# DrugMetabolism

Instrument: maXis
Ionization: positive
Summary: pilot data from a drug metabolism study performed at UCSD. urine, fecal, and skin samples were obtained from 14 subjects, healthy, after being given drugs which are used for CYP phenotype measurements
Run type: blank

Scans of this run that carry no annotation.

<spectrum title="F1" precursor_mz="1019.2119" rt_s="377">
<x>1019.2058 1016.2307 1017.6960 1016.7307 1016.4239 1017.2148 679.4454 853.5969 447.2977 159.1409 577.0555 234.1121 843.0450 1009.7426 1015.2220 1016.1633 261.1291 621.4239 795.5528 215.1405 687.4673 738.5074</x>
<intensity>100 7 6 6 4 3 3 3 2 2 2 2 2 2 2 2 2 2 2 2 2 2</intensity>
</spectrum>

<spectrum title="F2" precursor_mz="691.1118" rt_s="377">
<x>687.4685 687.8054 688.1372 688.0409 687.1337 688.4570 117.0893 686.7950 621.4098 157.1225 365.1388 447.2981 159.1338 687.6449 101.0932 215.1640 219.1523 687.5787 679.4619 669.5754 247.1651 252.1484</x>
<intensity>100 68 48 18 16 12 9 8 7 6 6 6 6 6 5 5 5 5 5 4 4 4</intensity>
</spectrum>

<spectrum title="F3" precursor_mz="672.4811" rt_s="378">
<x>117.0869 137.1044 108.0822 175.1302 233.1750 166.1260 99.0759 101.0922 215.1468 447.2912 186.1262 195.1480 291.2180 81.0280 505.3386 195.8022 244.1634 224.1699 235.1592 115.0719 563.3791 206.1362</x>
<intensity>100 94 85 62 60 49 48 44 42 29 29 24 24 23 23 22 22 22 20 20 19 18</intensity>
</spectrum>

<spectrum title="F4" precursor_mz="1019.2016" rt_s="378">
<x>1019.2076 1016.7307 1017.2395 1016.2255 795.5403 157.1019 273.1879 466.2294 337.1072 206.1408 115.0683 215.1677 1015.3709 117.0843 679.4886 389.2710 244.1657 259.8367 563.8839 175.1301 177.1159 909.5840</x>
<intensity>100 7 6 5 3 3 3 2 2 2 2 2 2 2 2 2 2 2 2 2 2 2</intensity>
</spectrum>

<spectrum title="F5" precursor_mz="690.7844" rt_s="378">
<x>687.1349 687.4695 687.8050 688.1376 686.7963 688.4751 690.7814 117.0882 688.8011 688.2357 389.2443 686.3043 177.1106 688.6404 178.1250 687.6932 447.2897</x>
<intensity>100 89 55 20 16 6 6 5 4 3 3 3 2 2 2 2 2</intensity>
</spectrum>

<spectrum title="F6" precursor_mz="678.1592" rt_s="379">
<x>365.1353 337.1064 366.1398 467.3060 247.8279 338.1064 409.2675 267.1738 380.2493 496.3311 438.2860 117.0844 175.1333 409.7690 186.1229 583.8972 215.1429 438.7937 248.1634 467.8145 351.2268 661.4437</x>
<intensity>100 53 18 16 16 11 11 11 10 9 9 9 7 7 7 6 6 6 6 5 5 5</intensity>
</spectrum>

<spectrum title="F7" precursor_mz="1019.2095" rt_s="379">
<x>1019.2059 1016.7328 1017.6974 1017.2085 1016.2452 505.3401 117.0884 371.0410 125.0705 1009.6539 124.0900 480.8646 737.5062 911.9350 447.3104 87.0381 584.9194 231.8657 854.6001 516.6071 931.2979 951.0215</x>
<intensity>100 5 5 3 2 2 2 2 2 2 2 2 2 1 1 1 1 1 1 1 1 1</intensity>
</spectrum>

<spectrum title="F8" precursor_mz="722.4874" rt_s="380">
<x>663.4523 664.4583 117.0878 175.1306 233.1745 685.4395 115.0728 720.4597 99.0748 607.3942 108.0813 608.3923 720.8595 137.1059 101.0919 159.1381 495.2660 166.1246 291.2150 720.6514 551.3345 81.0263</x>
<intensity>100 67 49 40 30 27 26 21 20 20 20 19 18 16 15 15 14 13 13 13 11 11</intensity>
</spectrum>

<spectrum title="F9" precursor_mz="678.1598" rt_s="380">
<x>365.1370 337.1074 366.1382 247.8297 438.2908 409.2662 380.2477 338.1109 496.3286 215.1437 186.1231 81.0248 117.0870 380.7478 467.3061 286.8581 438.7939 447.2973 248.1651 525.3587 267.1765 175.1280</x>
<intensity>100 44 16 16 12 12 12 10 10 9 8 8 8 7 7 6 6 6 6 6 6 5</intensity>
</spectrum>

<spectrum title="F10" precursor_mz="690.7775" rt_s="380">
<x>687.1368 687.4733 687.8038 686.8005 688.1409 117.0865 688.4659 175.1313 688.2473 688.6447 108.0817 99.0781 505.3318 687.0031 687.2115 157.1274 687.0432 688.8145 389.2784 688.0421 679.4514</x>
<intensity>100 82 46 19 17 6 6 5 5 4 4 3 3 3 3 2 2 2 2 2 2</intensity>
</spectrum>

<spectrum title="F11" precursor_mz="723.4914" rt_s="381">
<x>663.4521 607.3913 685.4328 664.4563 551.3313 608.3962 175.1322 495.2675 720.6577 117.0866 686.4296 233.1743 439.2061 115.0737 665.4677 552.3342 137.1021 496.2672 663.5280 720.2578 108.0826 166.1239</x>
<intensity>100 61 57 47 40 30 27 26 15 14 14 13 11 9 9 8 8 7 7 7 6 6</intensity>
</spectrum>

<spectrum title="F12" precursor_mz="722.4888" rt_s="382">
<x>663.4549 664.4569 607.3915 685.4352 551.3286 495.2658 608.3907 117.0872 552.3329 175.1310 439.2010 686.4434 496.2686 665.4629 115.0713 720.4636 233.1755 236.1698 720.6669 159.1362 609.3939 383.1459</x>
<intensity>100 53 38 33 26 18 14 11 9 9 8 6 6 6 5 5 5 3 3 3 3 2</intensity>
</spectrum>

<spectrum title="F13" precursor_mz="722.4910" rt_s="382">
<x>663.4546 664.4573 607.3914 551.3286 685.4352 495.2667 608.3957 439.2025 665.4598 552.3344 496.2713 117.0872 686.4386 175.1309 609.3994 383.1396 553.3335 440.2094 101.0913 137.1067 159.1351 233.1762</x>
<intensity>100 48 41 30 24 18 13 13 12 9 9 8 7 7 7 5 4 3 3 3 3 3</intensity>
</spectrum>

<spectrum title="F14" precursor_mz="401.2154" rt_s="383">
<x>352.6772 399.3052 387.0105 353.1801 117.9547 133.9690 353.6760 149.9831 377.9987 163.0712 262.0490 330.3661 354.6767 351.8177 359.9977 158.9578 337.9995 376.9903 391.7154 328.2583 328.9734 348.0027</x>
<intensity>100 39 20 19 13 13 13 11 10 10 10 10 9 9 8 8 8 8 8 7 7 7</intensity>
</spectrum>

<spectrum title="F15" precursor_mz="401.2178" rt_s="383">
<x>352.6803 353.1833 367.9994 389.7061 353.6750 399.3093 163.0732 354.1777 378.0021 380.7154 387.0198 299.1620 360.1878 179.9742 352.7428 346.9941 161.1164 336.9995 379.7062 398.7116 384.7964 239.0351</x>
<intensity>100 85 44 41 39 37 25 24 22 20 19 17 17 16 14 13 11 11 10 10 10 9</intensity>
</spectrum>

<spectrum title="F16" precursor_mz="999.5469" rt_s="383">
<x>337.1051 338.1082 175.1306 117.0872 291.2158 233.1740 685.4388 166.1259 101.0938 115.0720 262.1957 204.1531 686.4390 339.1074 159.1350 378.2935 157.1170 137.1051 271.1958 234.1784 99.0766 215.1620</x>
<intensity>100 24 13 12 11 10 7 6 6 6 5 5 5 4 3 3 3 3 3 3 3 3</intensity>
</spectrum>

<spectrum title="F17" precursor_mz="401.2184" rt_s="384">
<x>352.6819 353.1778 354.1765 353.6826 163.0728 399.3102 278.0792 199.0724 360.1889 115.9615 390.7158 299.1640 389.7135 247.9350 374.8329 378.1334 354.6735 378.0040 390.2105 399.2500 329.9222 360.6808</x>
<intensity>100 34 20 19 17 17 11 6 6 6 5 5 5 5 5 4 4 4 4 4 4 4</intensity>
</spectrum>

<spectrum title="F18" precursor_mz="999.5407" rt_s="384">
<x>337.1042 175.1312 685.4357 338.1072 233.1733 117.0883 291.2155 204.1541 686.4415 157.1194 115.0701 137.1046 349.2598 159.1350 195.1469 465.3458 715.5316 99.0751 292.2227 445.3315 687.4326 166.1262</x>
<intensity>100 19 17 16 14 10 9 9 7 5 5 4 4 4 4 3 3 3 3 3 3 2</intensity>
</spectrum>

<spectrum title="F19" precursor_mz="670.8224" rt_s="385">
<x>117.0876 108.0821 137.1050 233.1712 175.1315 166.1258 186.1237 195.8019 195.1447 99.0761 447.2927 505.3355 215.1474 389.2502 621.4158 87.0391 157.1222 563.3787 371.2377 101.0914 244.1636 224.1690</x>
<intensity>100 82 77 69 61 58 46 43 41 39 34 33 32 32 26 26 25 25 23 21 21 18</intensity>
</spectrum>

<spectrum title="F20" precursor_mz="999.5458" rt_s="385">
<x>337.1050 338.1079 175.1306 685.4340 233.1736 117.0870 686.4395 407.2950 157.1223 291.2149 115.0687 195.1478 166.1280 349.2574 101.0930 483.3579 159.1388 137.1037 715.5061 99.0769 224.1683 262.1956</x>
<intensity>100 30 18 17 16 14 11 8 7 6 6 5 5 5 4 4 4 4 4 4 4 4</intensity>
</spectrum>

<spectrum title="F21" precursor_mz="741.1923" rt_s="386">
<x>299.0621 359.0321 503.1173 300.0626 117.0888 429.0879 467.3076 175.1295 686.8027 355.0694 415.0412 505.1055 115.0717 239.0945 504.1064 225.0451 687.4633 217.1755 685.4390 157.1213 159.1317 438.2834</x>
<intensity>100 67 39 39 37 30 27 26 26 25 25 25 24 24 24 23 23 23 22 21 21 20</intensity>
</spectrum>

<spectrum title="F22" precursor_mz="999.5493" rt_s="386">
<x>337.1052 338.1094 233.1696 175.1299 117.0873 685.4402 291.2136 115.0705 686.4389 349.2583 262.1960 137.1036 159.1346 166.1267 101.0925 99.0759 224.1689 204.1521 350.2636 483.3508 273.2082 292.2163</x>
<intensity>100 21 17 16 14 11 10 9 9 7 6 6 6 6 5 5 5 3 3 3 3 3</intensity>
</spectrum>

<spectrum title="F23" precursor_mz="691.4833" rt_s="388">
<x>687.8032 688.1343 687.4704 688.4688 117.0898 175.1365 688.8015 108.0821 215.1485 622.4170 679.4606 688.2391 159.1353 186.1214 689.4844 687.1371 221.1393 99.0775 204.1475 207.1509 234.1805 217.1820</x>
<intensity>100 37 27 17 16 12 12 10 10 10 9 9 9 8 7 7 7 6 6 6 6 6</intensity>
</spectrum>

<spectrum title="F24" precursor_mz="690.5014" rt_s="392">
<x>687.1337 686.8036 687.4681 687.8022 175.1306 117.0857 108.0821 688.1296 273.1829 688.4745 224.1682 505.3398 215.1624 688.9580 195.1420 101.0874 563.3803 670.7690 291.2159 99.0742 573.3459 215.1214</x>
<intensity>100 76 36 23 12 12 8 8 7 6 6 6 5 5 5 4 4 4 4 4 4 4</intensity>
</spectrum>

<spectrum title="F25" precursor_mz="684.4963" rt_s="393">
<x>117.0868 175.1319 108.0827 233.1770 99.0761 366.1338 367.1456 365.1423 115.0703 338.1087 118.0914 166.1269 159.1343 103.0686 232.1083 101.0929 234.1789 262.1895 447.3078 195.1475 339.1277 291.2118</x>
<intensity>100 70 52 47 44 42 39 30 28 26 22 22 21 19 19 17 16 15 15 15 15 14</intensity>
</spectrum>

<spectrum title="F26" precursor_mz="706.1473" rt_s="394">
<x>365.1367 706.1464 366.1422 337.1001 217.1740 310.6921 117.0803 191.0178 704.4623 233.1837 338.1042 115.0719 159.1347 234.1666 137.1002 267.1772 454.9713 590.0630 363.1027 89.0537 167.1328 286.8478</x>
<intensity>100 25 9 7 5 4 4 4 4 4 4 4 3 3 3 3 3 3 3 3 3 3</intensity>
</spectrum>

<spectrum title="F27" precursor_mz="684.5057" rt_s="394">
<x>175.1314 117.0880 367.1395 233.1698 137.1016 166.1252 108.0824 338.1091 99.0762 365.1431 115.0721 291.2148 101.0910 159.1332 337.1057 217.1762 380.2401 157.1204 177.1088 325.2127 366.1359 483.3597</x>
<intensity>100 64 45 44 43 42 35 34 33 32 31 27 24 21 19 18 18 17 17 16 16 16</intensity>
</spectrum>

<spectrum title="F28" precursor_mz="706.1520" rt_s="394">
<x>365.1354 706.1496 366.1360 175.1319 217.1831 703.8406 108.0827 117.0868 231.1536 207.1468 340.2296 101.0932 215.1441 365.0940 236.1681 159.1392 233.1767 234.1781 133.0851 409.2591 235.7895 274.1839</x>
<intensity>100 36 22 19 11 10 9 8 7 7 6 5 5 5 5 5 5 5 5 5 5 4</intensity>
</spectrum>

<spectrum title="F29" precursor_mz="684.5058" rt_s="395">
<x>117.0864 175.1318 115.0739 366.1400 233.1725 137.1016 101.0906 87.0404 337.1113 99.0754 338.1051 483.3590 380.2463 599.4391 166.1298 108.0818 213.1199 367.1465 235.1817 425.3108 367.1022 525.3571</x>
<intensity>100 65 48 44 39 37 32 24 20 20 16 15 14 14 13 13 13 12 12 12 10 10</intensity>
</spectrum>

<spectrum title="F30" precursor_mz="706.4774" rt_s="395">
<x>365.1362 706.4819 366.1361 175.1308 525.3514 217.1748 233.1696 365.0830 133.0830 214.1158 667.7207 367.1441 373.2576 290.1598 117.0875 488.3352 159.1382 194.0986 249.0977 703.8949 704.5393 146.1117</x>
<intensity>100 42 20 17 7 6 6 5 5 5 5 4 4 4 4 4 4 4 4 4 4 4</intensity>
</spectrum>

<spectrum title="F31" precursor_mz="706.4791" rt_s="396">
<x>365.1356 706.4850 366.1417 159.1352 117.0867 175.1289 166.1254 325.2200 101.0945 337.1014 233.1716 425.3194 137.1042 207.1463 217.1823 81.0632 386.2274 704.8878 175.0951 689.0704 632.9248 273.1746</x>
<intensity>100 28 21 18 13 12 12 7 5 5 5 4 4 4 4 4 4 3 3 3 3 3</intensity>
</spectrum>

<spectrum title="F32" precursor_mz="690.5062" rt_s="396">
<x>686.8029 687.4630 687.1376 117.0869 175.1293 233.1714 137.1043 215.1460 159.1379 81.0273 264.1819 505.3380 101.0902 679.4598 688.4609 687.8051 207.1438 224.1660 688.9569 236.1702 429.3077 195.8044</x>
<intensity>100 96 79 61 57 34 25 23 23 23 21 21 20 19 19 18 15 14 14 13 13 12</intensity>
</spectrum>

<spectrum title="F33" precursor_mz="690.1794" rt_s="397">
<x>687.4755 687.1348 686.7988 687.7984 108.0834 175.1318 166.1270 233.1715 117.0892 159.1371 186.1200 686.4417 81.0252 349.2595 101.0938 146.1105 215.1505 262.1937 563.3756 273.1868 389.2456 195.1543</x>
<intensity>100 89 85 77 58 47 45 42 38 35 30 29 29 20 20 20 19 19 18 18 18 17</intensity>
</spectrum>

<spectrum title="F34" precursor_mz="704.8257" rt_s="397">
<x>365.1347 159.1385 117.0901 366.1387 217.1806 702.2686 207.1460 233.1688 294.7114 160.1386 261.1299 115.0714 87.0402 265.1775 258.1826 283.2596 701.4247 320.2338 635.4203 252.1545 395.2838 563.3737</x>
<intensity>100 19 16 13 8 7 7 7 6 6 6 6 6 6 6 6 6 6 5 5 5 5</intensity>
</spectrum>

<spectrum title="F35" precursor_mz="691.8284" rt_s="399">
<x>117.0872 175.1316 215.1483 166.1241 115.0729 137.1056 233.1748 108.0835 244.1648 101.0918 186.1235 157.1175 195.1461 689.1996 99.0727 159.1347 302.2112 291.2119 196.1450 273.1867 185.1122 207.1498</x>
<intensity>100 79 64 62 52 51 50 47 37 37 36 35 33 29 28 24 23 23 22 22 20 18</intensity>
</spectrum>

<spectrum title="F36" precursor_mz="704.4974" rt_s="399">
<x>365.1347 366.1342 175.1315 117.0865 701.4354 195.1461 236.1683 99.0711 159.1402 472.2981 186.1215 251.1958 193.7760 233.1740 438.2832 467.3200 157.1225 365.3710 682.6804 147.1179 108.0812 146.0816</x>
<intensity>100 18 12 11 9 9 8 8 8 7 7 7 6 6 6 6 6 6 5 5 5 5</intensity>
</spectrum>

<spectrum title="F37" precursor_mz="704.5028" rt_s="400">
<x>365.1349 117.0879 366.1378 99.0743 233.1742 217.1769 467.3146 177.1114 185.1155 647.4341 592.6542 395.3878 481.3478 154.0334 305.8741 337.1017 207.1448 159.1384 427.3526 175.1348 276.1583 409.2574</x>
<intensity>100 16 15 8 8 8 6 5 5 5 5 5 5 4 4 4 4 4 4 4 4 4</intensity>
</spectrum>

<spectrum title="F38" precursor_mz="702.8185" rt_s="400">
<x>365.1346 496.3310 175.1331 380.2411 409.7685 117.0873 678.0078 233.1769 343.2222 267.1741 525.3518 325.2149 344.9047 157.1182 409.2573 467.3065 554.8619 81.0267 379.2355 438.7854 351.2278 438.2871</x>
<intensity>100 37 28 24 22 21 19 18 16 16 16 15 15 15 15 15 15 14 14 14 13 13</intensity>
</spectrum>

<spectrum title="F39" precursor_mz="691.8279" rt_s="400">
<x>117.0877 175.1314 166.1271 108.0815 137.1048 233.1734 99.0778 215.1448 195.8053 273.1888 159.1353 186.1226 291.2191 447.2890 563.3792 224.1712 217.1800 115.0731 689.4598 235.1723 157.1203 87.0398</x>
<intensity>100 83 70 68 60 54 54 51 41 38 37 34 33 32 28 28 26 26 23 23 21 21</intensity>
</spectrum>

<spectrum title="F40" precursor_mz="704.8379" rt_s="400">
<x>365.1354 159.1376 117.0855 175.1366 366.1376 133.0827 108.0812 474.2905 409.2794 380.2499 233.1710 467.3159 525.8448 215.1447 196.1632 207.1493 101.0915 194.1080 157.1198 383.2838 466.6792 206.0874</x>
<intensity>100 21 17 14 10 9 8 8 8 8 8 8 8 8 7 7 7 7 7 7 6 6</intensity>
</spectrum>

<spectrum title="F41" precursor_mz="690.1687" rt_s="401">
<x>117.0873 137.1047 233.1755 108.0802 175.1302 159.1342 157.1216 215.1437 505.3336 195.1491 87.0386 686.4434 101.0901 186.1218 224.1667 166.1234 115.0724 686.8024 302.2045 243.1601 292.2257 506.3340</x>
<intensity>100 76 61 45 45 29 25 25 25 25 23 23 22 21 21 20 20 20 19 16 15 15</intensity>
</spectrum>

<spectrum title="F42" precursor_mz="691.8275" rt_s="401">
<x>117.0880 233.1767 175.1326 108.0830 99.0763 166.1252 157.1198 215.1459 505.3265 195.1450 447.2950 101.0921 115.0708 137.1044 159.1351 273.1891 224.1696 262.2010 204.1517 87.0394 389.2469 186.1224</x>
<intensity>100 81 71 63 53 52 49 47 46 39 38 38 37 37 37 35 31 29 26 25 24 24</intensity>
</spectrum>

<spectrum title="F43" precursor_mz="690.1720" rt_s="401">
<x>117.0880 175.1320 505.3392 101.0882 215.1444 186.1209 157.1208 447.2944 204.1520 686.8004 233.1691 687.4523 273.1898 108.0815 115.0727 166.1256 244.1679 87.0374 564.3805 687.1304 291.2170 99.0708</x>
<intensity>100 62 46 41 35 33 32 30 29 29 27 26 24 23 23 22 22 22 22 21 20 19</intensity>
</spectrum>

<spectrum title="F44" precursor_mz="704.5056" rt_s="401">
<x>365.1365 117.0826 366.1388 215.1459 251.8098 175.1299 305.8898 233.1687 137.1022 380.7404 467.3152 668.4510 415.2405 484.3745 113.0693 166.1314 267.1823 286.8577 619.4225 81.0243 146.1099 275.2250</x>
<intensity>100 9 9 7 6 5 5 4 4 4 4 4 4 4 4 4 4 4 4 4 4 4</intensity>
</spectrum>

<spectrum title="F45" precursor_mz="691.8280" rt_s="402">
<x>117.0868 233.1745 175.1311 166.1246 137.1041 108.0797 101.0926 99.0763 115.0702 195.8011 505.3365 195.1487 157.1177 186.1227 215.1485 87.0386 159.1302 81.0263 447.2948 118.0916 621.4165 273.1871</x>
<intensity>100 54 45 36 34 33 31 28 24 22 19 18 18 17 17 16 16 14 14 13 12 11</intensity>
</spectrum>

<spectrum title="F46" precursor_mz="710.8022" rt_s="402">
<x>365.1358 366.1446 707.1509 707.4874 706.8146 710.8094 117.0871 367.1396 159.1351 706.4875 707.8156 108.0831 175.1318 87.0387 179.1183 389.2636 101.0899 133.0889 337.1033 498.0800 99.0722 352.7583</x>
<intensity>100 37 30 24 17 15 15 13 11 10 10 9 8 6 6 6 5 5 5 5 5 5</intensity>
</spectrum>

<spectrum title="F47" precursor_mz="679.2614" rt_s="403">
<x>365.1374 337.1050 366.1388 338.1115 367.1486 175.1313 137.1035 108.0838 87.0411 117.0915 99.0719 101.0912 233.1730 244.1628 339.1152 342.2180</x>
<intensity>100 51 22 11 6 4 4 4 3 3 3 3 3 3 2 2</intensity>
</spectrum>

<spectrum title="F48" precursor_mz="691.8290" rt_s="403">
<x>175.1305 166.1261 108.0822 137.1032 117.0873 101.0915 233.1731 244.1636 291.2196 621.4240 157.1235 273.1925 253.8427 447.2953 215.1470 505.3309 679.4547 99.0758 115.0719 186.1235 81.0261 195.8023</x>
<intensity>100 75 65 59 55 43 43 40 28 28 26 26 25 21 20 20 20 18 18 17 17 17</intensity>
</spectrum>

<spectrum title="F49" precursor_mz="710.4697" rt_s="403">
<x>706.8178 365.1351 707.1508 706.4785 707.4854 366.1414 117.0855 233.1716 193.7753 367.2144 367.1393 505.3365 708.2651 642.6772 707.8288 99.0740 175.1216 337.1087 157.1232 680.4647 292.2199 311.2783</x>
<intensity>100 93 63 42 35 33 9 8 7 7 6 6 5 5 5 5 5 5 5 5 5 4</intensity>
</spectrum>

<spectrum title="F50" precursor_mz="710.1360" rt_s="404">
<x>706.4832 706.8161 365.1364 707.1487 706.1487 707.4879 366.1364 710.1282 99.0763 175.1309 367.1390 707.8235 174.0705 679.4532 207.1444 233.1733 708.5217 121.0271 291.2130 176.1369 215.1602 447.2880</x>
<intensity>100 78 62 35 28 19 13 9 5 5 4 3 3 3 3 3 2 2 2 2 2 2</intensity>
</spectrum>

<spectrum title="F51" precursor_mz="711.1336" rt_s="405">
<x>365.1376 366.1398 117.0875 707.4924 707.1559 195.1443 337.0988 115.0714 175.1314 711.1353 186.1229 621.4172 679.4619 707.8221 708.8431 99.0776 367.1467 708.1445 166.1245 291.2162 87.0775 157.1191</x>
<intensity>100 44 18 17 13 10 10 10 10 9 8 8 8 8 8 8 7 7 7 7 7 7</intensity>
</spectrum>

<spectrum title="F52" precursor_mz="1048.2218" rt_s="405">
<x>1048.2284 1045.7480 1046.2524 1045.2430 853.5709 217.1794 622.4299 361.2518 1045.8442 103.0682 470.3141 498.3732 986.0395 179.0909 323.2211 579.3702 738.5239 970.6921 283.1676 548.8304 990.3033 571.3478</x>
<intensity>100 13 10 7 4 4 3 3 3 3 3 3 3 3 3 3 3 3 3 3 3 2</intensity>
</spectrum>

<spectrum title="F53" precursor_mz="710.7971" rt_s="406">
<x>365.1362 707.1487 366.1363 706.8154 707.4866 175.1303 706.4739 273.1872 166.1255 186.1216 337.1064 115.0735 204.1532 707.8157 159.1320 679.4624 233.1744 108.0815 117.0891 101.0921 265.1866 505.3329</x>
<intensity>100 72 30 27 23 18 13 12 11 11 9 8 7 7 6 6 6 6 5 5 5 5</intensity>
</spectrum>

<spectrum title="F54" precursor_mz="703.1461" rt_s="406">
<x>365.1377 117.0891 175.1313 438.2927 409.2620 380.2447 233.1757 409.7772 247.8298 186.1309 447.2894 496.8315 267.1792 108.0826 248.1630 379.2456 467.8058 244.1669 331.2271 215.1497 467.3099 115.0725</x>
<intensity>100 31 27 26 24 22 20 18 18 18 17 16 16 15 15 15 13 13 13 13 13 13</intensity>
</spectrum>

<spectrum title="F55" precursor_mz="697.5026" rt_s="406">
<x>247.8306 267.1746 438.7882 525.3519 438.2845 305.8704 409.2691 186.1226 325.2187 467.8173 496.3325 447.2907 101.0925 389.2532 351.2228 380.2478 273.1827 467.3024 244.1642 380.7484 496.8270 371.2402</x>
<intensity>100 76 75 74 73 71 67 64 64 61 58 56 48 48 48 47 45 45 43 43 40 37</intensity>
</spectrum>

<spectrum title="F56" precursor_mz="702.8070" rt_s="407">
<x>365.1345 438.2884 438.7917 81.0259 117.0857 233.1748 175.1310 248.1600 409.7668 467.3015 496.3246 439.2900 157.1175 409.2646 186.1234 286.8547 525.3511 467.8113 213.1198 206.1383 679.4550 429.2882</x>
<intensity>100 43 41 34 33 31 30 29 28 27 27 26 25 24 23 22 22 20 20 19 18 16</intensity>
</spectrum>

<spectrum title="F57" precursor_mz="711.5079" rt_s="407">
<x>366.1409 365.1369 175.1371 117.0939 679.4581 447.2822 621.4122 233.1709 159.1344 711.5024 337.1163 261.1590 708.4891 496.7276 244.1676 367.1912 367.1513 99.0788 707.8117 563.3783 177.9916 263.1289</x>
<intensity>100 67 31 22 22 18 18 17 17 16 16 13 13 12 11 11 11 10 10 10 10 10</intensity>
</spectrum>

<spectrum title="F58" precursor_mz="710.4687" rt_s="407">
<x>706.8190 365.1362 707.1548 706.4824 366.1397 707.4946 117.0865 710.4693 707.8197 137.1049 175.1288 447.2942 367.1477 99.0777 233.1750 563.3822 679.4704 166.1288 706.7387 302.2166 706.8875 87.0747</x>
<intensity>100 72 66 35 22 20 9 9 8 7 6 4 4 4 4 4 3 3 3 3 3 3</intensity>
</spectrum>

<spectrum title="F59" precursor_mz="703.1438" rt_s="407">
<x>365.1367 175.1308 117.0879 525.8591 99.0757 366.1411 233.1732 215.1417 447.2905 409.2699 380.2420 380.7526 371.2402 247.8268 137.1073 468.3166 273.1937 505.3346 193.7694 261.1372 203.0893 467.8079</x>
<intensity>100 52 50 30 29 27 27 23 23 21 21 21 19 19 18 17 17 17 16 16 16 16</intensity>
</spectrum>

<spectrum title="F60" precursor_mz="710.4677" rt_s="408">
<x>706.8185 365.1380 707.1507 706.4859 707.4805 366.1378 707.8262 175.1338 186.1219 679.4543 233.1701 117.0885 279.1877 625.3495 563.3696 621.4243 367.1396 171.0234 197.1123 101.0871 166.1221 706.6505</x>
<intensity>100 65 60 43 26 23 12 9 8 7 7 6 4 4 4 4 4 4 4 4 4 4</intensity>
</spectrum>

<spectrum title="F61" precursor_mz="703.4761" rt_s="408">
<x>365.1368 175.1316 366.1425 267.1787 117.0857 155.0779 204.1546 248.1586 583.3909 365.1787 166.1284 496.8283 261.1280 283.2733 305.8739 325.2168 467.3110 291.2240 438.7860 99.0781 699.4722 389.2550</x>
<intensity>100 25 20 20 17 15 15 15 14 14 13 13 13 12 12 12 12 12 12 11 11 11</intensity>
</spectrum>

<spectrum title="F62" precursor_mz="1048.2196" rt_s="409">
<x>1048.2273 1045.7347 1046.2517 244.1628 476.3443 982.5959 1045.2562 677.4393 679.4592 911.6049 739.5020 175.1333 159.1378 365.1886 769.0217 612.4223 621.4337 293.7116 309.2920 795.5226 378.2140 427.1207</x>
<intensity>100 9 6 4 4 3 3 3 3 3 2 2 2 2 2 2 2 2 2 2 2 2</intensity>
</spectrum>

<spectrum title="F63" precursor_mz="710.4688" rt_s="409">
<x>365.1360 706.8145 707.1519 706.4854 366.1370 707.4868 707.8204 710.4745 137.1048 108.0815 117.0881 708.8597 621.4157 707.4276 133.0856 291.2197 195.8052 175.1304 157.1175 563.3804 706.1400 195.1478</x>
<intensity>100 94 90 67 29 26 22 17 13 11 10 8 7 7 7 6 6 6 6 6 6 5</intensity>
</spectrum>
